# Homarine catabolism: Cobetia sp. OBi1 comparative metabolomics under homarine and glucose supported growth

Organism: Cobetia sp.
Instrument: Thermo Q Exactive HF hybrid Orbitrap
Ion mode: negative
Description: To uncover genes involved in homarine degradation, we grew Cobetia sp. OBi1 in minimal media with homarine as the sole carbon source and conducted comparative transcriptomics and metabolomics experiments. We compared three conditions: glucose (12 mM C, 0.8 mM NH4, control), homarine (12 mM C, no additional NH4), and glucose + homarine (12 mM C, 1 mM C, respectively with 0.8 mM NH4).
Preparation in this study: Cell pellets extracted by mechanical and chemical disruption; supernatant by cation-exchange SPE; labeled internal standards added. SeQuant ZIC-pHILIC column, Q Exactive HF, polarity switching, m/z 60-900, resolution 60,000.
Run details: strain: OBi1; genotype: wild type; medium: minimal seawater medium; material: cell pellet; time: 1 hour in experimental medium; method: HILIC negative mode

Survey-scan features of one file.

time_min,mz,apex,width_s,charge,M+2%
19.44,79.029,3.4e4,29,-,-
19.44,334.896,3.0e4,8,-,-
19.45,66.008,2.1e5,35,-,-
19.45,76.987,2.0e5,6,-,-
19.45,69.008,1.2e5,8,-,-
19.45,157.011,9.0e4,51,-,-
19.45,94.003,6.8e4,6,-,-
19.45,73.016,3.7e4,18,-,-
19.45,123.030,3.0e4,20,-,-
19.45,217.072,3.0e4,15,-,-
19.47,224.915,3.0e4,43,-,-
19.51,123.901,2.5e5,32,-,-
19.57,61.009,3.4e4,20,-,-
19.59,96.976,2.4e5,7,-,-
19.59,172.976,3.5e4,108,-,-
19.59,147.055,3.3e4,5,-,-
19.61,147.030,3.5e4,16,-,-
19.61,199.073,2.9e4,26,-,-
19.63,143.035,3.2e4,20,-,-
19.66,134.960,3.0e4,14,-,-
19.66,226.073,2.9e4,9,-,-
19.70,134.894,2.6e5,6,-,-
19.70,267.072,1.0e5,5,-,-
19.70,136.891,8.2e4,12,-,-
19.70,224.906,3.9e4,8,-,-
19.75,61.001,2.1e5,9,-,-
19.75,95.060,3.7e4,32,-,-
19.75,211.073,2.9e4,28,-,-
19.77,96.976,2.6e5,11,-,-
19.77,107.037,5.0e4,7,-,-
19.77,212.131,4.6e4,48,-,-
19.77,182.931,4.1e4,35,-,-
19.77,185.010,4.0e4,41,-,-
19.77,61.005,3.3e4,7,-,-
19.77,99.055,3.2e4,38,-,-
19.77,176.941,3.1e4,110,-,-
19.78,134.894,2.0e5,3,-,-
19.78,98.966,1.6e5,17,-,-
19.78,146.045,1.4e5,4,-,-
19.78,141.066,1.3e5,5,-,-
19.78,180.077,6.2e4,8,-,-
19.78,93.019,5.3e4,8,-,-
19.80,204.088,3.4e4,50,-,-
19.83,123.901,2.1e5,30,-,-
19.87,61.115,1.5e5,20,-,-
19.88,140.965,1.5e5,195,-,-
19.88,212.876,5.0e4,34,-,-
19.90,98.966,1.4e5,9,-,-
19.90,61.027,4.5e4,28,-,-
19.90,169.051,3.0e4,37,-,-
19.92,119.035,2.9e4,17,-,-
19.94,74.993,2.8e5,92,-,-
19.94,142.962,3.0e4,46,-,-
19.95,96.976,2.5e5,7,-,-
19.95,80.024,3.5e4,51,-,-
19.95,156.041,3.5e4,5,-,-
19.95,61.010,2.9e4,8,-,-
19.97,182.056,3.6e4,30,-,-
19.97,112.050,3.2e4,21,-,-
19.99,117.055,3.1e4,25,-,-
19.99,125.071,2.9e4,21,-,-
20.01,61.036,4.2e4,15,-,-
20.01,224.915,3.2e4,53,-,-
20.01,146.097,3.1e4,26,-,-
20.04,276.931,3.3e4,9,-,-
20.06,107.037,4.2e4,33,-,-
20.07,157.011,9.0e4,24,-,-
20.07,61.008,3.5e4,40,-,-
20.07,310.878,2.9e4,38,-,-
20.11,146.045,1.1e5,4,-,-
20.11,134.894,1.0e5,4,-,-
20.13,121.028,1.5e5,124,-,-
20.13,162.030,3.5e4,28,-,-
20.13,143.045,3.0e4,37,-,-
20.14,122.966,1.2e5,226,-,-
20.16,182.056,3.6e4,9,-,-
20.16,93.020,3.2e4,10,-,-
20.16,243.100,3.0e4,16,-,-
20.21,122.035,2.7e5,7,-,-
20.21,238.949,3.2e4,26,-,-
20.21,181.072,2.9e4,23,-,-
20.23,90.970,2.0e5,219,-,-
20.23,98.966,1.2e5,16,-,-
20.23,354.878,2.9e4,23,-,-
20.25,214.081,1.4e5,10,-,-
20.27,334.896,3.6e4,34,-,-
20.28,123.901,2.0e5,18,-,-
20.28,61.998,7.5e4,18,-,-
20.28,114.985,2.8e4,25,-,-
20.30,235.121,3.5e4,22,-,-
20.37,116.024,7.0e4,15,-,-
20.39,212.131,3.8e4,5,-,-
20.44,61.004,3.2e4,13,-,-
20.48,123.901,2.3e5,7,-,-
20.48,267.072,1.9e5,6,-,-
20.48,136.891,1.5e5,9,-,-
20.48,197.807,1.4e5,8,-,-
20.48,195.810,9.6e4,10,-,-
20.48,120.019,7.0e4,45,-,-
20.48,135.894,4.7e4,10,-,-
20.48,99.044,3.4e4,111,-,-
20.48,140.918,3.4e4,8,-,-
20.48,157.061,3.2e4,17,-,-
20.53,125.899,1.1e5,135,-,-
20.53,414.845,3.0e4,13,-,-
20.54,98.966,2.4e5,9,-,-
20.56,212.133,4.3e4,19,-,-
20.58,96.976,2.4e5,21,-,-
20.60,120.971,6.7e4,103,-,-
20.61,107.037,4.9e4,7,-,-
20.63,185.046,3.1e4,17,-,-
20.65,123.901,2.6e5,15,-,-
20.67,158.934,6.8e4,10,-,-
20.73,118.941,2.6e5,9,-,-
20.73,80.916,2.4e5,4,-,-
20.73,78.918,2.0e5,4,-,-
20.73,157.061,1.6e5,3,-,-
20.73,119.024,1.5e5,42,-,-
20.73,117.927,1.4e5,29,-,-
20.73,132.867,1.2e5,3,-,-
20.73,99.925,1.1e5,4,-,-
20.73,208.934,9.9e4,7,-,-
20.73,93.019,8.2e4,4,-,-
20.73,156.995,8.0e4,5,-,-
20.73,134.864,7.6e4,5,-,-
20.73,195.051,7.0e4,6,-,-
20.73,61.027,4.9e4,28,-,-
20.73,232.084,4.1e4,43,-,-
20.73,272.883,3.8e4,7,-,-
20.73,142.916,3.7e4,6,-,-
20.73,155.035,3.7e4,7,-,-
20.73,249.970,3.7e4,90,-,-
20.75,82.040,2.9e5,93,-,-
20.75,130.040,2.8e5,32,1,-
20.75,112.998,2.4e5,101,-,-
20.75,90.009,2.2e5,37,-,-
20.75,210.059,2.2e5,19,-,-
20.75,135.030,9.9e4,8,-,-
20.75,94.003,9.9e4,14,-,-
20.75,120.019,8.9e4,40,-,-
20.75,212.017,5.0e4,18,-,-
20.75,123.030,4.5e4,6,-,-
20.75,100.998,3.0e4,16,-,-
20.77,96.976,2.7e5,6,-,-
20.77,108.019,2.6e5,38,-,-
20.77,121.040,2.2e5,38,-,-
20.77,96.056,9.3e4,47,-,-
20.77,147.030,5.7e4,7,-,-
20.77,96.019,4.6e4,28,-,-
20.77,136.014,4.0e4,14,-,-
20.77,220.084,3.2e4,33,-,-
20.77,137.071,2.9e4,11,-,-
20.77,190.061,2.8e4,51,-,-
20.78,276.932,4.3e4,12,-,-
20.78,258.921,4.2e4,7,-,-
20.78,246.100,4.0e4,8,-,-
20.78,199.073,3.3e4,17,-,-
20.78,92.013,3.1e4,25,-,-
20.78,154.959,3.0e4,110,-,-
20.80,140.993,4.7e4,58,-,-
20.80,183.004,3.0e4,29,-,-
20.84,96.976,2.6e5,7,-,-
20.84,312.902,4.5e4,12,-,-
20.87,94.029,1.5e5,137,-,-
20.87,230.105,4.0e4,35,-,-
20.87,229.084,3.5e4,42,-,-
20.89,112.050,3.1e4,43,-,-
20.89,414.845,2.9e4,12,-,-
20.91,61.017,1.0e5,13,-,-
20.91,155.045,5.9e4,39,-,-
20.92,116.024,1.3e5,52,-,-
20.92,160.051,1.3e5,42,-,-
20.92,158.046,5.9e4,16,-,-
20.92,218.068,3.5e4,47,-,-
20.92,310.877,3.0e4,6,-,-
20.92,148.062,2.9e4,44,-,-
20.94,105.018,8.8e4,42,-,-
20.96,61.003,4.8e4,18,-,-
20.96,298.913,4.0e4,78,-,-
20.96,224.915,3.8e4,17,-,-
20.96,227.051,3.3e4,21,-,-
20.98,96.976,2.4e5,7,-,-
20.99,98.966,1.3e5,15,-,-
20.99,121.059,2.8e4,51,-,-
21.03,334.896,3.1e4,35,-,-
21.05,138.030,1.1e5,48,-,-
21.05,151.062,5.8e4,42,-,-
21.05,129.038,5.2e4,43,-,-
21.05,172.051,3.8e4,54,-,-
21.05,181.072,3.4e4,55,-,-
21.05,188.093,3.4e4,48,-,-
21.05,164.065,3.3e4,43,-,-
21.05,139.061,3.3e4,59,-,-
21.05,241.084,3.2e4,30,-,-
21.05,119.043,2.9e4,32,-,-
21.06,125.035,2.6e5,79,-,-
21.06,107.037,6.0e4,47,-,-
21.06,97.003,5.1e4,13,-,-
21.06,79.029,4.1e4,35,-,-
21.06,176.082,3.7e4,46,-,-
21.06,132.039,3.2e4,36,-,-
21.06,215.093,3.1e4,18,-,-
21.06,116.071,3.0e4,31,-,-
21.10,96.976,2.6e5,8,-,-
21.10,310.877,3.0e4,16,-,-
21.12,126.066,2.9e4,15,-,-
21.13,61.998,6.8e4,6,-,-
21.15,61.008,3.6e4,27,-,-
21.15,255.100,3.1e4,39,-,-
21.17,99.019,2.9e5,21,-,-
21.17,61.004,5.0e4,20,-,-
21.17,111.008,3.8e4,69,-,-
21.17,158.934,3.4e4,7,-,-
21.17,192.077,3.1e4,51,-,-
21.22,157.908,3.6e4,32,-,-
21.22,100.998,2.8e4,19,-,-
21.24,96.976,2.8e5,12,-,-
21.24,132.867,3.0e4,16,-,-
21.26,125.899,7.7e4,68,-,-
21.29,158.908,5.6e4,27,-,-
21.33,160.909,4.6e4,37,-,-
21.33,242.105,2.9e4,17,-,-
21.34,107.024,3.0e5,7,-,-
21.34,199.073,3.5e4,25,-,-
21.34,153.066,3.3e4,64,-,-
21.34,284.268,3.2e4,6,-,-
21.43,140.045,1.6e5,79,-,-
21.43,93.019,8.6e4,4,-,-
21.43,190.061,3.5e4,38,-,-
21.43,215.068,3.4e4,37,-,-
21.43,118.950,3.2e4,26,-,-
21.43,189.041,3.2e4,6,-,-
21.43,136.014,3.0e4,28,-,-
21.43,108.032,2.9e4,21,-,-
21.45,61.002,1.4e5,8,-,-
21.45,68.024,6.2e4,21,-,-
21.45,212.016,5.8e4,7,-,-
21.45,120.030,3.5e4,16,-,-
21.45,215.009,3.5e4,4,-,-
21.45,185.010,3.3e4,8,-,-
21.45,195.905,3.2e4,19,-,-
21.47,87.008,2.3e5,92,-,-
21.47,146.024,5.6e4,7,-,-
21.47,255.100,3.0e4,15,-,-
21.47,109.003,3.0e4,63,-,-
21.48,93.019,8.2e4,14,-,-
21.48,286.923,3.6e4,9,-,-
21.53,83.032,3.2e4,8,-,-
21.53,78.972,3.0e4,49,-,-
21.55,61.027,4.6e4,31,-,-
21.60,109.941,2.8e4,21,-,-
21.64,61.001,1.7e5,9,-,-
21.65,96.976,2.6e5,22,-,-
21.65,61.009,4.1e4,28,-,-
21.67,89.013,1.1e5,12,-,-
21.67,145.013,5.8e4,15,-,-
21.67,61.036,4.8e4,35,-,-
21.67,215.093,3.8e4,19,-,-
21.67,118.003,3.4e4,9,-,-
21.67,155.035,3.4e4,8,-,-
21.67,154.025,3.1e4,16,-,-
21.67,170.046,2.9e4,10,-,-
21.67,160.070,2.9e4,11,-,-
21.69,138.030,1.0e5,20,-,-
21.69,61.005,3.0e4,17,-,-
21.69,110.037,2.9e4,16,-,-
21.74,61.998,9.0e4,7,-,-
21.76,96.976,2.8e5,4,-,-
21.81,96.056,1.0e5,47,-,-
